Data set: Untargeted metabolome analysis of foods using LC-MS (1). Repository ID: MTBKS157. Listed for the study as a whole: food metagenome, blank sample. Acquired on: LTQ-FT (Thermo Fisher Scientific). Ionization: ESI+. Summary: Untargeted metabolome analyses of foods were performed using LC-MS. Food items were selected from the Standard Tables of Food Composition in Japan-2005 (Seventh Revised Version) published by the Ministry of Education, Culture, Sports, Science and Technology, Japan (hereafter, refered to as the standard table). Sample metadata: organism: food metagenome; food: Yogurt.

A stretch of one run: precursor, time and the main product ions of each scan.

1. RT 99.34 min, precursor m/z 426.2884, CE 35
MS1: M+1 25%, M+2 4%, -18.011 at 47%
328.891:13 345.802:8 365.981:18 377.326:26 379.798:11 385.244:13 391.204:22 394.892:12 407.669:30 408.330:100

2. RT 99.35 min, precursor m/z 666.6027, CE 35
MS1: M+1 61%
280.943:21 550.970:19 552.472:40 554.368:41 589.681:34 606.744:27 609.776:44 610.642:27 611.742:26 648.581:100

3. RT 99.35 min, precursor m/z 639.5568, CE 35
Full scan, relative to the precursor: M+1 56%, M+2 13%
219.139:18 303.132:20 373.074:16 389.243:26 407.158:23 439.808:23 563.265:22 604.540:13 611.367:22 621.466:100

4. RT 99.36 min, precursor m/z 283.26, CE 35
95.037:4 121.068:11 137.161:6 149.006:5 151.056:7 177.090:6 225.227:13 239.208:13 247.252:34 265.258:100

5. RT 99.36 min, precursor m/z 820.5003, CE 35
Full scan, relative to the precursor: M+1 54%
309.100:10 313.007:8 470.797:5 610.870:7 654.598:9 697.064:5 699.203:50 759.279:6 785.303:6 803.386:100

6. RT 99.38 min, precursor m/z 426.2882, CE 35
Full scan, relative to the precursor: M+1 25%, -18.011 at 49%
263.181:12 280.953:8 297.324:7 339.050:14 341.137:9 377.272:7 390.972:10 395.106:20 408.051:100 416.855:14

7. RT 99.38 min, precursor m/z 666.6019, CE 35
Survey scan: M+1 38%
478.349:23 496.861:12 553.313:23 610.378:100 617.103:41 631.437:16 648.245:40 648.888:46 649.689:28 664.935:25

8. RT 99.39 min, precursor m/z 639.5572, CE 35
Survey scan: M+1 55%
254.904:10 369.231:11 371.421:35 387.284:15 389.416:82 406.800:23 441.238:16 579.216:15 611.724:35 621.515:100

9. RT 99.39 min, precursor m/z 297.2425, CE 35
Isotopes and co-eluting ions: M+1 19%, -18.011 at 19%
177.213:5 197.180:8 211.227:9 236.910:4 239.242:18 243.137:4 261.156:6 279.228:100

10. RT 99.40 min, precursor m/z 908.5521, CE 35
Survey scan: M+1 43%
263.109:8 327.199:9 477.167:14 557.595:12 629.654:15 787.299:62 803.402:11 838.876:9 872.406:17 891.320:100

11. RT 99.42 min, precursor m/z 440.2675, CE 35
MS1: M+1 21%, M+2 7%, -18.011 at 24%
131.007:9 225.249:9 339.293:21 369.387:16 381.671:9 399.188:16 405.146:15 421.710:47 422.325:100 423.224:11

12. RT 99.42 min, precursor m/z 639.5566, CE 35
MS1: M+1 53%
369.274:31 389.282:100 407.187:19 411.815:19 439.389:26 523.395:15 590.494:20 611.601:45 620.940:19 621.632:90

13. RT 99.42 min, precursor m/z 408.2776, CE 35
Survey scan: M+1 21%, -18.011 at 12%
159.051:48 200.915:43 263.219:70 287.007:34 293.042:66 310.092:100 355.351:38 357.703:66 377.270:84 391.182:59

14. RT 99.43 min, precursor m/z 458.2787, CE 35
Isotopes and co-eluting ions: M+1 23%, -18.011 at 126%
172.985:11 207.167:16 227.184:29 232.138:11 371.162:7 381.011:21 423.386:21 439.720:100 440.395:75 441.342:29

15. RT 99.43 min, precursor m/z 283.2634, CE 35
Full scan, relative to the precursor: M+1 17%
128.973:5 135.091:10 149.037:19 165.028:4 177.135:9 205.238:4 225.154:5 247.294:26 265.323:100

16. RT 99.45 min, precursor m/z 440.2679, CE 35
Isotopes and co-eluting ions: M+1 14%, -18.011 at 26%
241.041:13 281.305:20 284.162:12 365.867:16 370.261:16 384.118:13 394.187:17 404.769:15 422.128:100 423.183:25

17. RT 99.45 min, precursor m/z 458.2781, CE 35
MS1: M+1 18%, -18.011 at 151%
159.136:27 255.076:30 309.328:22 315.290:12 341.177:31 395.170:10 398.274:19 427.125:23 440.452:100 441.347:51

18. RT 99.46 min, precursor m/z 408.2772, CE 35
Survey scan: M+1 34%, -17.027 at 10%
231.265:75 279.341:48 282.105:49 313.780:55 319.196:79 343.169:53 359.215:76 373.355:68 377.453:100 391.303:82

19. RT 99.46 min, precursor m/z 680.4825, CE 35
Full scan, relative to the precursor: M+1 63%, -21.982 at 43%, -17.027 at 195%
298.699:76 516.667:66 524.479:81 564.851:100 613.537:32 627.527:90 631.502:74 634.268:74 645.175:84 662.141:47

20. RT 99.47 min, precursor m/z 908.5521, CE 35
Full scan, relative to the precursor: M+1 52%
373.437:6 430.906:8 595.344:10 683.083:11 697.354:20 707.742:9 743.312:7 787.202:54 890.307:12 891.266:100

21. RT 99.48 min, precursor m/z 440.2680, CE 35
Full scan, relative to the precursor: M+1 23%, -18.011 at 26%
131.012:10 157.929:19 197.902:10 285.755:15 295.320:19 375.957:17 389.097:9 405.198:22 422.229:100 423.339:12

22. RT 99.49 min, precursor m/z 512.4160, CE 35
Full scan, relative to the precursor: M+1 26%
494.226:6 495.377:100

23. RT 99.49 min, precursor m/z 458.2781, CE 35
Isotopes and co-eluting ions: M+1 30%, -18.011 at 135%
169.061:19 201.209:19 205.050:49 253.157:17 278.972:28 347.368:32 423.454:100 439.503:56 440.522:56 449.540:39

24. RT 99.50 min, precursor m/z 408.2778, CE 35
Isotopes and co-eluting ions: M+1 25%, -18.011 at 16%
187.125:25 231.253:13 323.296:17 337.408:41 341.115:19 357.394:35 359.029:21 372.223:33 377.173:78 390.360:100

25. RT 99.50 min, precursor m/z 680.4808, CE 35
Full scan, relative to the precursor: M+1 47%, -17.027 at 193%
469.104:21 560.259:24 573.396:21 595.343:23 621.167:28 626.690:26 634.605:23 649.532:24 661.402:43 662.588:100

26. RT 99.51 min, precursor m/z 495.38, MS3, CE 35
177.076:50 195.091:12 212.577:21 221.273:14 257.032:43 264.977:59 300.948:78 326.999:100 451.488:32 453.073:10

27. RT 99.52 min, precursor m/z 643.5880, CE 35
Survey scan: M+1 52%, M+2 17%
334.564:15 335.517:81 389.523:17 470.578:17 608.690:100 625.477:81

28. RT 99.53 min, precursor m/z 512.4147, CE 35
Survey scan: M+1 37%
327.218:6 494.767:11 495.394:100

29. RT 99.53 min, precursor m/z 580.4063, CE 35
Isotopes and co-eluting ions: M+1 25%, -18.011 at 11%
229.211:88 383.420:100 400.260:41 400.949:52 463.430:9 466.710:9 544.624:9 561.439:14 562.496:26 563.929:9

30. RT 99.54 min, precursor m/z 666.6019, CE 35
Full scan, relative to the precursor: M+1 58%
399.070:19 426.084:18 477.377:23 607.746:31 611.715:24 623.608:22 626.535:21 631.689:35 643.211:28 649.711:100

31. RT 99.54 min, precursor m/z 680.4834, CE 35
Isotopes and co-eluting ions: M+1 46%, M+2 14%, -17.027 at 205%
333.307:16 363.732:22 576.387:18 594.799:21 606.250:17 617.257:26 627.237:40 649.531:35 662.274:100 663.460:48

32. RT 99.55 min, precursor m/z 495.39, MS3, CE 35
177.138:14 213.133:8 220.536:28 257.020:40 301.308:55 309.135:13 327.217:100 363.441:21 407.399:25 451.230:17

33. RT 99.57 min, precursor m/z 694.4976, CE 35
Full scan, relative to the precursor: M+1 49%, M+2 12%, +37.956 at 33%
607.411:10 663.395:100

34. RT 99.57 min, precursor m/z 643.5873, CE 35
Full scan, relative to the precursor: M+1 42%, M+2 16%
185.225:31 287.254:23 497.331:26 552.804:22 558.693:22 584.323:20 590.151:24 596.943:48 607.512:49 625.768:100

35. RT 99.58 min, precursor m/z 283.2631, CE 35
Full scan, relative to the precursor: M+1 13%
94.956:10 109.023:9 135.063:9 149.095:14 163.053:8 177.082:8 183.207:10 225.110:12 247.223:52 265.254:100

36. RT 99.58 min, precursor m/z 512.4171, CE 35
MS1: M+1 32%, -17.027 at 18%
481.181:5 494.597:4 495.279:100

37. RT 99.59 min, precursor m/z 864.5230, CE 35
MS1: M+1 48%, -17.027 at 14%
311.287:22 378.187:8 440.986:20 637.133:15 688.171:8 743.292:100 759.359:8 829.588:7 845.842:15 847.419:95

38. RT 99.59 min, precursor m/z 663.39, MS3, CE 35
550.846:7 551.451:49 607.304:100

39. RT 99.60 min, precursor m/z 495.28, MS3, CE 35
161.182:29 167.155:28 177.002:49 215.218:98 221.103:28 257.026:79 301.094:29 327.285:100 393.826:26 451.102:99

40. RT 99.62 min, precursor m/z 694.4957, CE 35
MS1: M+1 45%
607.426:6 663.411:100

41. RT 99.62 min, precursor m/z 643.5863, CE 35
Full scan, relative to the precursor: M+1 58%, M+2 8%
257.148:18 379.421:17 420.957:35 508.325:28 584.241:20 585.177:18 585.966:28 607.126:16 625.198:100 626.042:63

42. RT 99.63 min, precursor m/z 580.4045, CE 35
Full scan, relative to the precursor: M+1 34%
257.162:16 263.704:24 383.294:96 400.463:100 401.096:51 508.051:15 509.366:20 549.347:24 561.545:18 562.345:36

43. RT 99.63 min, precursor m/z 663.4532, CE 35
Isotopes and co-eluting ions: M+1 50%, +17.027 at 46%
551.460:24 552.403:35 607.370:33 608.487:100 646.703:4

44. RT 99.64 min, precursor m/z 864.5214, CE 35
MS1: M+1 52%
303.148:7 329.384:8 419.052:7 477.168:19 533.061:7 655.364:9 699.137:8 743.303:39 801.317:12 847.164:100

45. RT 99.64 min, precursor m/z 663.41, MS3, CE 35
495.465:9 551.280:53 607.352:100

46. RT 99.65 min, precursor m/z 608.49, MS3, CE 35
495.458:6 496.411:52 551.618:41 552.375:100

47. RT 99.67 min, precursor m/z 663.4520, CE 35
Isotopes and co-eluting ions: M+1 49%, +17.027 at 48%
495.331:5 551.367:58 607.352:100

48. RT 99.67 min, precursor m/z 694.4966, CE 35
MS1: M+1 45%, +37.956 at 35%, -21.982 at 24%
607.318:6 663.495:100

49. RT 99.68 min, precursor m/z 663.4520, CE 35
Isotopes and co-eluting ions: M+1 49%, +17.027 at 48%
551.586:13 552.300:50 607.422:12 608.452:100

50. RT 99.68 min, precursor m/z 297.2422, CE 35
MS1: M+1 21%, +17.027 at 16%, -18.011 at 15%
197.122:8 211.108:6 221.253:6 239.066:22 253.186:6 279.200:100

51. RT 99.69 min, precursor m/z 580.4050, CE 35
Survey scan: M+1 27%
201.249:16 229.286:75 318.701:18 383.419:68 399.887:27 400.791:100 401.413:40 491.680:21 562.501:22 563.141:19

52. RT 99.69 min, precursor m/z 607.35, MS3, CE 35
495.413:20 551.319:100

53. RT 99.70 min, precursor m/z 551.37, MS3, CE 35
495.274:100

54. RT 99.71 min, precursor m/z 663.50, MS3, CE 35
551.383:52 607.377:100

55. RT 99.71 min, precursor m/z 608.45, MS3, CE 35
496.446:20 551.413:12 552.388:100

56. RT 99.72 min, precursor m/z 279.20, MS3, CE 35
136.842:15 149.289:19 155.117:20 173.190:30 182.906:13 187.225:12 221.203:64 236.852:12 243.159:20 261.416:100

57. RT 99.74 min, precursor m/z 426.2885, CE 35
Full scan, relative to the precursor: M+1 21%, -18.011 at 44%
209.021:48 258.035:66 316.341:84 325.036:48 339.043:100 355.307:81 390.403:52 395.480:57 409.504:85 411.133:79

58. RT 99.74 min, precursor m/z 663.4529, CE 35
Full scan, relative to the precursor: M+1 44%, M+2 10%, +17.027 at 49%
495.486:6 551.355:58 607.336:100

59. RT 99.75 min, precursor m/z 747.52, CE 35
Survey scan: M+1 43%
357.300:7 377.948:8 421.252:7 447.248:21 521.821:16 607.330:21 659.474:11 663.270:100 667.464:12 730.304:19

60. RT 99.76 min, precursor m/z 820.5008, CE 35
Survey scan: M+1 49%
373.264:7 520.901:9 565.643:8 595.256:15 655.365:7 661.708:6 699.260:100 759.754:8 802.855:32 803.496:90

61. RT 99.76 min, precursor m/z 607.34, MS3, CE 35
495.374:33 551.339:100

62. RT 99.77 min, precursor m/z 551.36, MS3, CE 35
495.390:100

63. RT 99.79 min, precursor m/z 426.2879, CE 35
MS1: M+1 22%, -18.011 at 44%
221.205:14 272.078:21 339.228:47 363.148:18 370.180:12 381.239:12 382.192:17 395.460:25 408.170:100 409.669:12

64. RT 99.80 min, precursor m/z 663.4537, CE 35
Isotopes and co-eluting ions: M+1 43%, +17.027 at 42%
495.377:11 550.852:14 551.502:32 607.428:100

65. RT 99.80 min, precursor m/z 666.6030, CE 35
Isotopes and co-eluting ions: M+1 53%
365.286:82 419.908:44 438.236:52 559.196:33 596.328:30 609.362:57 610.389:51 630.520:100 635.344:39 647.987:31

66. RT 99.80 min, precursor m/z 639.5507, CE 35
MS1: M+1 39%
371.446:7 389.306:18 407.005:9 439.499:100 457.258:27 467.540:51 485.125:18 544.382:7 611.592:9 621.651:20

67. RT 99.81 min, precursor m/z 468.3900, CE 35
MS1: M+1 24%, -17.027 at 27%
451.210:100

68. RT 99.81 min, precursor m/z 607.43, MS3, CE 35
495.391:34 551.416:100

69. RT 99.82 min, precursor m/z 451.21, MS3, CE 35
133.113:15 176.877:24 221.135:9 239.273:19 257.226:56 283.243:100 301.144:20 319.419:9 363.474:16 405.338:7

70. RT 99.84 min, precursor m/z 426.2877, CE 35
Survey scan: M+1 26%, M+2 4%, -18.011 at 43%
125.103:21 236.963:13 267.168:12 343.275:13 357.352:14 373.137:11 383.409:28 391.145:48 394.802:21 408.067:100

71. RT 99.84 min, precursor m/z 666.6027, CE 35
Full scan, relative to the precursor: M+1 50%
280.883:38 389.384:35 413.219:86 504.869:47 554.460:100 563.688:58 577.788:34 610.549:41 623.141:63 630.666:38

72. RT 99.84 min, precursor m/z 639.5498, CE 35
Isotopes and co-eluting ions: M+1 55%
371.294:23 389.390:31 406.923:16 411.396:47 457.110:36 467.447:100 485.194:25 598.492:8 611.790:22 621.475:59

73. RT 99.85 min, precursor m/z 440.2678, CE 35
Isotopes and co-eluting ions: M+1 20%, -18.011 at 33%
134.865:11 338.075:14 353.230:14 395.366:11 404.327:15 408.298:15 409.223:15 421.365:28 422.281:100 423.257:17

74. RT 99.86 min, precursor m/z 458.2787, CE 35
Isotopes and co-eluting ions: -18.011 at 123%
212.218:18 266.017:19 374.357:26 380.293:34 395.801:19 409.375:40 415.267:20 423.232:41 439.844:65 441.359:100

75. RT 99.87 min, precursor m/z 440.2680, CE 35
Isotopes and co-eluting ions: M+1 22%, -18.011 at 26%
136.072:43 147.130:30 169.105:18 277.310:17 281.303:30 353.254:44 368.147:22 403.996:19 405.147:32 422.095:100

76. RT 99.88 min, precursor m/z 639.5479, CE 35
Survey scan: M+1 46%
369.400:11 371.326:11 389.400:22 411.429:30 457.165:19 467.527:100 484.796:17 603.292:7 611.564:14 621.568:42

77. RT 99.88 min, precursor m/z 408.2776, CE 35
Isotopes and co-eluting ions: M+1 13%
185.084:16 187.029:9 235.274:7 239.126:11 259.258:8 343.354:8 372.733:26 377.243:100 390.337:74 391.279:21

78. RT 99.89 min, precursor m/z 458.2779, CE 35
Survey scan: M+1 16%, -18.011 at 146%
178.810:21 205.001:14 302.208:11 371.189:13 391.212:34 409.197:54 417.053:17 439.467:58 440.166:100 441.167:95

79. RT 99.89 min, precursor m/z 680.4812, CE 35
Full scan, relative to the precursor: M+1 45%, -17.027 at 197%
360.242:20 387.958:18 465.455:26 604.892:52 633.341:30 648.624:25 649.383:52 651.694:18 662.667:100 663.601:77

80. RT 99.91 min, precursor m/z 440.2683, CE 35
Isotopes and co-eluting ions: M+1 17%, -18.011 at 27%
148.855:8 160.155:10 219.019:15 277.227:9 345.174:8 353.374:21 369.997:11 408.269:31 422.138:100 423.193:15

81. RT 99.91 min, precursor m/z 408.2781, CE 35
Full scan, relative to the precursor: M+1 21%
135.160:33 265.057:21 323.101:21 327.282:23 352.271:24 359.222:22 371.299:32 377.300:58 390.045:100 390.895:32

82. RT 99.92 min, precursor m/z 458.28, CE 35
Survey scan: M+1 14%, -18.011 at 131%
205.191:20 369.972:17 391.289:15 394.324:14 405.353:20 408.901:56 426.092:22 440.491:100 441.395:63 448.538:14

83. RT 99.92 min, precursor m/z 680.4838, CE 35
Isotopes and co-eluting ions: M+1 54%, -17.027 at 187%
313.212:54 357.133:75 444.914:100 466.281:33 475.371:31 583.568:36 595.904:45 602.664:26 633.981:57 662.541:67

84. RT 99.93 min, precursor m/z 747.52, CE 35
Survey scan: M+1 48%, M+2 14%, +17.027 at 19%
547.341:14 611.275:15 612.216:23 659.630:13 663.368:100 711.712:49 716.089:15 728.820:16 729.669:35 730.408:13

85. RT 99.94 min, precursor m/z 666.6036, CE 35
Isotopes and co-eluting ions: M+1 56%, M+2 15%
403.095:24 439.264:43 467.430:26 597.368:28 607.508:26 623.759:37 625.695:25 634.539:24 635.530:43 649.667:100

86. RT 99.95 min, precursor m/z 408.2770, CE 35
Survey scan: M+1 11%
207.097:9 238.979:14 337.395:23 341.090:17 343.383:17 349.129:9 372.951:12 377.134:100 390.169:36 391.087:35

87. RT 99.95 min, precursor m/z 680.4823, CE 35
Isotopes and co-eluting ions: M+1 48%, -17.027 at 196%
427.323:24 521.438:28 612.944:14 631.543:11 642.568:29 644.244:14 653.823:16 661.425:62 662.705:100 663.431:10

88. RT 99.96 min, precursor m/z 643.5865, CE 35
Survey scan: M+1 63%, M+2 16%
335.309:6 377.325:7 387.745:15 509.203:7 523.211:57 549.413:7 595.852:6 609.217:25 626.354:15 627.157:100

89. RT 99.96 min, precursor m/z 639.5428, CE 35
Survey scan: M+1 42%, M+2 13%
389.116:34 411.278:24 412.402:48 439.477:24 440.432:52 467.550:100 485.278:45 486.111:70 621.579:44 622.849:35

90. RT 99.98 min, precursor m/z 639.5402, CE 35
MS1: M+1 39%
371.333:8 389.166:8 411.387:32 419.662:5 429.052:7 456.743:8 467.462:100 485.103:29 575.049:7 621.467:18

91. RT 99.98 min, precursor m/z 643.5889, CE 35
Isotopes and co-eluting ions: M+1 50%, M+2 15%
262.103:47 282.284:29 293.105:63 311.346:32 331.729:18 336.758:45 570.351:65 625.153:100 626.109:52 629.259:76

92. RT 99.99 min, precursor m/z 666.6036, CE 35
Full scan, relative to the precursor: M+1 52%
261.068:35 469.555:54 495.807:42 584.995:78 597.476:40 625.662:84 626.476:46 631.581:34 643.062:49 649.649:100

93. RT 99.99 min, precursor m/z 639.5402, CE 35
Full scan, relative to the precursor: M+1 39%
369.209:11 389.201:13 411.378:23 412.403:29 440.503:29 457.027:12 467.436:74 468.489:100 486.058:34 622.566:16

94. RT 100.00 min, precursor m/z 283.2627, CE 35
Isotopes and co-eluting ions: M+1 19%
94.887:4 96.857:8 135.093:8 149.120:4 163.128:8 165.133:5 168.965:9 225.003:10 265.194:100 268.248:5

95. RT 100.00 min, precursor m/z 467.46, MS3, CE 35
196.914:14 213.076:11 215.227:85 233.062:17 239.163:16 271.304:11 295.121:12 295.733:15 313.263:19 451.468:100

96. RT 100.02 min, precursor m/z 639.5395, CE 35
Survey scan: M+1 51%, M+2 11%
389.360:10 406.923:5 439.458:17 467.477:100 485.200:31 621.162:6 621.789:9

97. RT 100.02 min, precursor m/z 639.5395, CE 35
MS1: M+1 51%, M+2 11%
389.270:13 411.445:27 430.213:9 467.558:64 468.659:100 485.091:16 486.203:36 612.545:14 621.475:7 622.494:11

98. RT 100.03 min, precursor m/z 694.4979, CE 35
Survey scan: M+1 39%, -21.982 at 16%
607.361:6 663.470:100

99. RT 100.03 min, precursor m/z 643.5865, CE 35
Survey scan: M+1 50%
362.275:9 415.733:10 523.204:8 556.425:8 565.112:17 594.394:7 607.345:9 612.224:9 625.353:100 626.240:36

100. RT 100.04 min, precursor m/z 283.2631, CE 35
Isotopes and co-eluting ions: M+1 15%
96.998:4 135.160:10 149.051:5 163.057:8 168.843:4 223.177:5 225.073:7 237.053:5 247.276:46 265.308:100
